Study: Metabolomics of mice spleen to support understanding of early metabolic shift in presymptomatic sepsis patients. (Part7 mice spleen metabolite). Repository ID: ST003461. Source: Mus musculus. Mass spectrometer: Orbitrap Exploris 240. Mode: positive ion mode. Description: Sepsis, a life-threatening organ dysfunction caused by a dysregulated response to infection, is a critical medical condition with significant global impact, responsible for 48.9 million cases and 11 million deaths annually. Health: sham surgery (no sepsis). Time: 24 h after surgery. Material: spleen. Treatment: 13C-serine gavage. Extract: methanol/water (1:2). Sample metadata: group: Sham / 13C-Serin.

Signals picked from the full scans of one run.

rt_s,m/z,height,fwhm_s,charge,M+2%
253,237.090,1.0e6,4,1,-
253,569.286,7.1e5,3,2,-
253,388.231,2.8e5,3,-,-
254,222.112,1.9e6,5,1,-
254,423.233,9.1e5,3,2,-
254,115.087,3.4e5,3,-,-
255,254.111,5.0e5,3,-,-
255,269.161,2.9e5,4,-,-
255,302.164,2.9e5,3,-,-
255,268.140,1.1e6,4,1,-
255,484.324,7.0e5,3,3,-
255,514.335,3.3e5,3,3,-
256,562.369,3.3e5,3,2,-
256,355.173,2.9e5,3,-,-
257,295.066,2.1e6,3,1,-
257,90.055,2.0e6,4,1,-
257,617.344,1.7e6,3,2,-
257,132.066,9.1e5,4,-,-
257,138.043,7.9e5,4,1,-
257,295.187,5.5e5,3,2,-
257,175.002,5.0e5,3,-,-
257,208.640,3.9e5,3,-,-
257,114.055,3.8e5,4,-,-
257,236.971,3.6e5,3,-,-
257,429.871,3.3e5,3,-,-
257,357.893,2.0e6,3,3,-
257,459.329,6.2e5,3,1,-
257,230.168,4.4e5,3,-,-
258,219.098,2.2e6,3,1,-
258,353.221,7.9e5,2,3,-
258,215.103,5.0e5,3,-,-
258,607.732,4.0e5,3,3,-
258,201.087,3.7e5,3,-,-
258,175.108,2.9e5,3,-,-
259,80.049,2.5e6,20,-,-
259,400.579,2.4e6,3,3,-
259,441.626,6.2e5,3,3,-
259,514.638,5.6e5,3,3,-
259,409.677,3.9e5,3,-,-
259,276.192,3.0e5,3,-,-
